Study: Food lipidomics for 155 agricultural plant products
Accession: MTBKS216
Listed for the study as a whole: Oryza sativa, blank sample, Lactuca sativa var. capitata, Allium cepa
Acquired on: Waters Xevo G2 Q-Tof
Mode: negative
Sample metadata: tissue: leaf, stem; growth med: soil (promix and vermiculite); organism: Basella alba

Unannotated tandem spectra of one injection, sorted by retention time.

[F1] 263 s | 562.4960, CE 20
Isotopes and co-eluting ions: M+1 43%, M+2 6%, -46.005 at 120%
394.382:94 445.434:65 516.495:100

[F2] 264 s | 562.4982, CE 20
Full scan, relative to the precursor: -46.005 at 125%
110.079:67 122.366:85 401.081:100 516.493:81

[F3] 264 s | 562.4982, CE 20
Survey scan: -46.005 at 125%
516.498:100

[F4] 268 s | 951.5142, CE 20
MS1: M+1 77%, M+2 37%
496.175:1 497.182:1 540.166:17 541.170:7 542.166:3 550.173:1 551.192:2 552.201:1 553.173:3 554.179:12 555.191:40 556.193:17 557.189:6 568.198:1 569.191:1 596.189:1 626.202:9 627.211:10 628.212:6 629.219:1 905.506:10 906.512:6 907.510:5 908.512:1 951.512:100

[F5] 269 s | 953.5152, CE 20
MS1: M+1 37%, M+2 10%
481.155:1 482.160:1 483.149:1 495.170:2 497.180:2 498.186:2 540.166:17 541.170:17 542.167:10 543.169:4 550.187:2 551.193:3 552.200:3 553.180:5 554.181:15 555.188:40 556.190:39 557.190:21 558.196:6 568.196:1 569.203:1 570.193:1 596.187:2 597.195:1 626.204:7 627.206:13 628.207:13 629.214:6 630.218:2 905.507:5 906.512:12 907.510:11 908.519:6 909.516:2 951.512:57 953.515:100

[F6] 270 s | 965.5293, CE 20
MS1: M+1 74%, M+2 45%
482.166:3 496.168:1 497.203:1 510.188:2 540.163:14 540.271:3 541.172:6 542.163:1 543.169:3 550.161:2 550.212:2 552.177:1 553.185:4 554.184:18 555.193:30 556.196:17 557.206:4 558.193:1 568.199:3 594.163:1 595.193:1 626.194:7 626.944:2 627.201:7 627.238:3 628.193:2 628.227:2 700.079:1 746.249:1 896.015:3 905.480:3 905.515:4 906.498:2 907.492:2 907.542:1 965.525:100

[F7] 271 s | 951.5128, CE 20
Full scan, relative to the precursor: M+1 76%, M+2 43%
481.153:1 482.163:1 497.187:2 540.164:16 541.168:8 542.166:3 550.182:1 551.194:2 552.196:1 553.180:3 554.181:14 555.190:39 556.194:18 557.193:8 568.197:1 569.208:1 595.178:1 626.202:9 627.207:9 628.215:5 629.216:2 905.507:11 906.508:7 907.510:5 908.523:1 951.512:100

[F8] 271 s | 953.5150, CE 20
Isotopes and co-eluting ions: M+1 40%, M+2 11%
481.153:1 482.159:1 483.163:1 496.171:2 497.177:2 498.187:2 539.161:1 540.167:17 541.169:15 542.167:9 543.168:3 551.192:2 552.193:3 553.179:5 554.182:16 555.188:43 556.191:36 557.191:21 558.197:5 568.190:1 569.195:2 596.202:1 597.189:1 626.204:7 627.206:12 628.214:11 629.216:6 630.210:1 905.505:4 906.507:12 907.516:9 908.516:5 909.520:2 951.512:56 953.516:100

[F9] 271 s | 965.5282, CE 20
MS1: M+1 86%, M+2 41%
247.194:1 320.008:1 456.171:1 483.141:1 483.179:1 495.166:2 497.199:2 510.150:1 523.161:2 540.170:13 541.165:4 542.168:2 553.203:9 554.157:4 554.184:8 555.187:18 556.200:9 556.631:1 557.173:5 568.190:2 570.208:2 595.177:1 609.213:3 609.244:2 610.180:1 626.202:15 626.644:1 627.216:10 628.209:12 847.543:1 875.513:1 893.486:1 905.514:13 906.503:2 907.513:2 965.531:100

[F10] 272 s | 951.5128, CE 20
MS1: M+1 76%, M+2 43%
482.155:1 495.169:1 497.181:1 498.184:1 523.180:1 540.166:14 541.170:8 542.167:2 550.186:1 551.191:2 552.190:1 553.176:3 554.182:11 555.190:34 556.192:18 557.191:6 568.196:1 569.199:1 594.172:1 595.180:1 596.193:1 609.194:1 626.203:8 627.206:9 628.217:4 629.216:1 905.505:9 906.509:7 907.515:5 908.522:1 951.514:100

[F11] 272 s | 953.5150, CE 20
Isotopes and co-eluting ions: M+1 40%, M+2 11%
481.159:2 482.160:2 483.162:2 495.192:1 496.171:2 497.184:2 540.164:14 541.167:16 542.167:12 543.166:2 551.195:3 552.194:3 553.184:4 554.181:13 555.187:44 556.190:36 557.188:25 558.197:6 569.204:1 570.201:1 596.190:1 626.204:7 627.207:13 628.213:10 629.212:5 630.209:2 905.507:5 906.517:13 907.510:7 908.516:5 909.520:2 951.513:56 953.514:100

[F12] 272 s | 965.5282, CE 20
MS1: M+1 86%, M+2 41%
163.942:2 370.910:2 449.294:3 482.151:6 494.167:9 498.165:6 511.184:4 529.785:2 538.223:2 540.047:3 540.179:18 541.176:12 542.148:2 551.193:7 553.182:3 554.192:10 555.194:37 556.185:15 556.239:2 557.193:5 560.314:2 564.469:3 570.160:7 586.199:2 626.208:15 627.171:2 627.211:2 628.215:5 628.804:3 905.365:2 905.544:2 906.474:4 907.496:2 907.551:3 925.544:2 965.534:100
